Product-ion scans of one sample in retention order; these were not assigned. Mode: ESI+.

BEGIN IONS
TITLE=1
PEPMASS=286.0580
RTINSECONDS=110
84.0014 6
86.0531 26
98.0116 4
110.0214 5
110.9222 4
116.0165 100
117.0216 4
120.0258 7
121.9824 6
129.0466 3
143.0545 52
144.0572 3
146.9317 3
155.0018 20
156.0112 3
160.9949 9
169.9949 14
171.0417 19
188.9627 6
206.9638 6
218.0077 10
219.0093 5
235.0139 4
260.9590 4
286.0556 4
END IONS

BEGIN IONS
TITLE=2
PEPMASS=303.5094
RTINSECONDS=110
84.0014 45
84.0383 6
84.9879 6
86.0531 100
87.0560 7
87.9958 8
101.0220 7
102.0055 35
132.0416 18
140.0082 10
152.9977 7
159.0046 5
167.9933 9
182.9972 7
184.9797 5
187.9901 5
191.9945 8
197.0438 8
198.9873 9
201.0038 11
203.0152 48
212.9997 6
226.9726 5
230.9988 30
244.9731 10
254.9553 5
272.0159 7
293.0102 9
END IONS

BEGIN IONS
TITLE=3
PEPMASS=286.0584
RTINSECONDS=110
84.0011 6
84.0358 4
86.0532 26
103.9812 3
110.0203 6
112.9856 5
115.0219 8
116.0164 100
117.0194 8
120.0255 5
121.9824 4
128.9278 5
141.0404 3
143.0547 47
154.9995 25
156.0090 4
160.9353 3
160.9935 8
169.9966 9
171.0375 20
188.9636 5
195.0372 4
206.9659 13
218.0025 8
224.9692 4
227.0116 4
242.9513 4
260.9582 6
END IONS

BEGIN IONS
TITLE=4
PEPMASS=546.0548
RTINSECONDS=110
86.0537 72
87.0558 8
102.0061 9
129.9927 6
141.0019 9
142.0054 4
147.0125 8
147.9957 11
159.0082 20
185.0848 8
186.9906 40
213.0701 13
244.0271 43
245.0302 9
247.0257 66
248.0245 9
272.0482 14
300.0316 100
301.0376 13
360.0670 11
371.0773 14
372.0901 4
399.0624 39
400.0651 6
528.0479 6
543.0558 9
544.0631 5
546.0554 8
END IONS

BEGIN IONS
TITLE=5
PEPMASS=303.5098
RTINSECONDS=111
84.0012 46
84.9869 13
86.0527 100
87.0536 17
95.0066 10
102.0044 28
124.0191 14
129.9916 10
132.0401 16
135.9734 14
140.0081 14
141.0070 14
155.0134 10
159.0031 10
167.9886 12
181.9680 15
184.9796 16
185.0120 26
187.9942 19
191.9953 28
203.0173 59
204.0169 18
208.9987 14
212.9991 16
216.9912 12
225.9902 12
231.0002 61
232.0034 14
END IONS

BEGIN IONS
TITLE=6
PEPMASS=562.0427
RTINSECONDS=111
86.0530 30
101.0210 3
133.9851 5
142.0579 4
173.0532 28
187.0269 5
187.0636 23
197.0441 33
198.0475 5
201.0370 13
215.0115 37
215.0489 57
216.0142 4
216.0490 5
248.9682 34
268.0896 3
296.0743 73
297.0770 15
314.0785 11
316.0183 9
347.9974 75
348.9986 7
429.0589 24
430.0623 9
449.0023 23
450.0076 4
544.0361 9
562.0421 100
END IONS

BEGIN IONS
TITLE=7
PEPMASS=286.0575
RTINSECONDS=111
84.0380 4
86.0532 27
97.0174 4
106.0003 4
110.0187 7
115.0333 3
116.0168 100
117.0196 9
120.0240 5
143.0533 41
144.0566 6
154.9987 9
171.0372 8
217.9995 5
242.9550 4
END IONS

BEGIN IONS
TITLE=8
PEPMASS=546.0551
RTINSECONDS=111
84.0002 7
86.0527 75
87.0575 5
102.0085 6
129.9902 6
141.0019 13
147.0122 6
147.9948 9
159.0064 29
160.0095 4
185.0865 8
186.9902 31
201.0371 5
213.0721 9
227.0050 6
244.0280 26
245.0277 4
247.0257 42
248.0243 4
272.0491 11
300.0312 100
301.0356 8
360.0620 10
371.0769 10
399.0618 33
400.0686 5
543.0594 7
546.0499 5
END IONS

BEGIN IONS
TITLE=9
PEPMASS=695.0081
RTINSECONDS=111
102.0058 10
104.0029 16
171.0025 20
183.0358 11
185.0149 9
187.9938 15
189.0024 6
198.9857 6
203.0166 10
229.0219 13
230.9991 11
232.9985 31
247.0238 8
260.9815 25
299.9928 10
317.9962 7
329.9736 12
347.9799 11
430.9796 13
435.0298 25
448.9850 15
541.9718 6
549.9946 6
559.9780 20
577.9753 44
578.9807 7
658.9983 9
695.0068 100
END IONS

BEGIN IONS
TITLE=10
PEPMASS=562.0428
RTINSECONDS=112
86.0536 32
133.9839 7
142.0589 4
173.0532 26
187.0268 6
187.0646 29
197.0455 33
201.0381 12
215.0110 34
215.0485 55
216.0505 4
248.9684 29
249.9712 4
296.0748 83
297.0739 15
314.0806 14
316.0187 9
329.9959 7
347.9980 83
348.9986 10
429.0588 37
430.0594 6
430.9958 4
449.0057 27
449.9986 5
544.0378 8
545.0382 4
562.0411 100
END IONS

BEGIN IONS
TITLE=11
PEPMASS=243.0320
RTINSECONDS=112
84.0010 22
86.0518 49
120.0289 4
129.0070 21
129.9913 7
132.0401 4
197.0445 100
198.0496 8
225.0284 42
226.0305 10
243.0314 8
END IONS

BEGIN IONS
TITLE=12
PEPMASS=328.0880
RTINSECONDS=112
84.0000 3
86.0528 64
87.0532 4
116.0165 100
117.0213 6
147.9953 4
185.0540 3
185.0856 98
186.0909 9
209.0064 3
213.0703 44
214.0759 6
215.0461 3
229.0597 8
326.0795 9
END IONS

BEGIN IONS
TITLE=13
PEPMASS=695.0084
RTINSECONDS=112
102.0049 16
104.0037 15
140.0067 10
161.0246 8
169.9902 7
171.0023 17
183.0321 10
187.9934 26
189.0071 9
198.9837 9
203.0161 12
229.0219 13
232.9955 33
254.0062 10
260.9806 27
299.9958 16
317.9952 7
329.9767 10
347.9790 8
348.0322 19
430.9849 18
435.0302 22
448.9915 23
559.9744 15
577.9782 29
578.9901 7
677.0102 9
695.0066 100
END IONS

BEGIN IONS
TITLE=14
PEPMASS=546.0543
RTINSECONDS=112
84.0023 11
86.0532 100
87.0560 5
102.0067 10
141.0020 15
147.9949 8
159.0045 24
185.0835 5
186.9918 43
213.0676 8
244.0266 20
245.0164 5
247.0263 51
248.0312 9
272.0469 14
280.9584 7
298.9716 8
299.0016 6
300.0324 96
301.0249 12
345.0339 7
360.0658 8
371.0800 11
399.0587 35
543.0613 13
543.0935 7
543.5685 7
546.0622 10
END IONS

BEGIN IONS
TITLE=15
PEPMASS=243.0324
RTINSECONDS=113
84.0018 19
86.0530 52
129.0079 13
197.0445 100
198.0491 9
225.0282 50
226.0313 4
243.0331 15
END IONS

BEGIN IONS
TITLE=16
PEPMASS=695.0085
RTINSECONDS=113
102.0045 10
104.0020 14
140.0070 8
161.0240 6
171.0025 22
180.9843 7
183.0363 13
185.0124 7
187.9925 23
203.0156 8
229.0223 15
231.0016 10
232.9965 36
233.9974 7
260.9807 32
299.9913 13
318.0005 8
329.9731 9
347.9772 7
348.0291 10
430.9785 12
435.0298 21
448.9868 21
559.9738 14
577.9733 26
578.9811 14
677.0058 13
695.0095 100
END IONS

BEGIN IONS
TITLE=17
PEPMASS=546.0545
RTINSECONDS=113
84.0022 6
86.0530 100
102.0078 8
120.0262 6
141.0042 9
147.9988 8
159.0041 16
183.0727 5
186.9897 25
201.0372 6
213.0700 20
244.0282 11
247.0255 31
248.0320 6
272.0480 12
300.0301 50
301.0321 17
330.0636 6
360.0682 7
371.0713 11
373.0189 9
399.0596 28
400.0611 10
412.9898 7
543.0620 11
543.0969 7
543.5713 5
546.0596 7
END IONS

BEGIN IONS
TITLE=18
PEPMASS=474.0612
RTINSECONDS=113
86.0542 68
102.0055 47
127.0299 21
129.0417 25
169.0253 22
173.0168 27
197.0060 24
197.0427 33
214.0282 75
215.0141 37
216.9970 40
229.0237 42
229.0617 21
243.0318 100
243.9896 62
244.9763 57
261.0374 100
280.9968 25
316.0215 26
326.0005 33
343.0206 93
344.0038 99
375.0312 31
376.0170 42
439.0428 26
457.0415 27
472.0842 30
474.0591 45
END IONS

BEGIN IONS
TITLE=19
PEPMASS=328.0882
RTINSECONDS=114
86.0533 38
116.0165 100
117.0195 6
185.0858 100
186.0883 11
209.0034 5
213.0696 49
214.0729 5
229.0595 8
326.0736 4
END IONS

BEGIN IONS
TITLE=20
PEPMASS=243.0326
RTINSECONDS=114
84.0019 20
86.0531 66
102.0049 3
129.0070 19
169.0580 4
197.0447 100
198.0465 12
225.0292 59
226.0314 5
243.0303 10
END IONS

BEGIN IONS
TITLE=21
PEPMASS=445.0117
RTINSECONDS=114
84.0018 69
86.0530 14
101.0227 6
102.0059 76
128.0464 8
129.9914 57
142.0224 22
147.0106 100
147.9891 5
199.0206 7
201.0395 8
213.0341 9
227.0058 10
229.0219 14
229.0550 7
239.9942 7
240.9824 29
244.0269 12
258.0030 16
259.0062 7
276.0051 6
284.0812 7
298.9987 20
299.9981 6
326.0076 6
344.0425 9
361.9663 6
443.0695 12
END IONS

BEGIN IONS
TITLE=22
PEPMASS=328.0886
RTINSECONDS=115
86.0525 46
116.0167 100
117.0185 5
181.0187 4
185.0858 96
186.0902 11
209.0045 4
213.0701 55
214.0727 7
229.0582 8
END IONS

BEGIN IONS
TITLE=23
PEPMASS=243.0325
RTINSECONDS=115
84.0015 33
86.0538 32
120.0310 4
129.0071 14
197.0453 100
198.0471 6
225.0283 59
226.0337 7
234.0147 3
243.0350 12
END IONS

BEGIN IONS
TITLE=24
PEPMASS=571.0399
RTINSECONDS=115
142.9820 6
184.9771 22
187.0277 100
188.0293 9
239.9977 7
267.9814 22
268.9842 3
285.9857 18
286.0583 4
339.0278 6
357.0304 6
367.0114 28
368.0163 5
385.0140 18
428.0381 4
END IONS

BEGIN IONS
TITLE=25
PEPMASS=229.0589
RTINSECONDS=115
84.0015 5
86.0559 8
101.9981 4
103.0011 6
116.0158 7
125.0148 16
129.0474 4
140.9907 5
142.0219 4
142.9727 4
145.8589 4
152.9989 6
157.9613 4
159.9007 3
167.9918 6
181.0199 20
182.0150 7
183.0699 12
183.9604 4
184.8546 3
186.9698 4
205.0565 3
207.9624 6
211.0007 3
211.0569 4
211.9473 23
213.9518 4
229.0601 100
END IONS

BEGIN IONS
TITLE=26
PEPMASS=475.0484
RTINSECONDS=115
84.0021 14
86.0539 18
102.0048 15
129.9912 13
132.0426 18
133.0007 10
147.9922 11
169.0246 11
171.0018 12
173.0130 11
214.0263 19
215.0143 21
216.9939 23
229.0039 11
243.0320 34
243.9907 11
244.0347 12
244.9745 51
247.0205 9
261.0356 33
268.0526 11
316.0216 21
342.0406 14
344.0088 53
358.0229 15
362.0047 9
376.0195 43
475.0449 100
END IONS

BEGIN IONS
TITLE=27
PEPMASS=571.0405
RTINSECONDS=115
120.0260 3
184.9765 12
187.0279 100
188.0297 9
239.9964 4
267.9824 16
285.9859 19
286.0558 3
339.0286 4
357.0303 6
367.0111 25
368.0125 6
385.0157 18
386.0190 4
END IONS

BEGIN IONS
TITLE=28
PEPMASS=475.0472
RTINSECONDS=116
84.0010 42
86.0531 74
102.0066 72
105.9974 24
120.0280 24
127.0290 28
129.0437 23
135.9740 22
168.9885 24
173.0187 39
183.0702 24
197.0338 29
215.0112 48
216.9890 43
229.0206 27
243.0360 65
243.9918 22
244.9742 64
261.0388 23
316.0219 48
318.0348 29
343.0240 40
343.0512 40
344.0090 100
358.0125 26
376.0154 71
457.0482 33
475.0460 74
END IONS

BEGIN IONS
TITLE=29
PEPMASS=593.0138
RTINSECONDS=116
86.0533 5
110.0197 8
129.0386 3
137.9929 4
178.0593 6
184.9793 3
187.0291 6
201.0338 4
203.0137 5
223.0616 13
239.0461 3
251.0421 6
295.0121 3
332.0117 16
344.0387 5
345.0429 5
379.0045 4
424.9950 4
425.0462 5
474.0499 4
474.5565 3
477.9961 5
492.0017 5
517.5584 3
522.0067 11
578.9707 3
591.0546 49
593.0120 100
END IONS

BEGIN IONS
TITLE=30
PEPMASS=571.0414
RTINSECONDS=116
184.9762 13
187.0278 100
188.0307 8
201.0386 4
239.9980 4
245.0269 3
267.9829 15
285.9850 18
286.0593 3
331.0249 3
339.0258 4
357.0318 7
367.0103 24
368.0119 4
385.0146 13
386.0173 3
END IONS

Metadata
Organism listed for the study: Homo sapiens
MS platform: maXis
Sample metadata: strain: Enterococcus faecalis R712; medium: tryptic soy broth; method: C18 reverse phase, positive ESI, maXis Impact HD; extract: SPE, 100% methanol elution; setting: aerobic; material: culture supernatant
Data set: HMP cultures full set
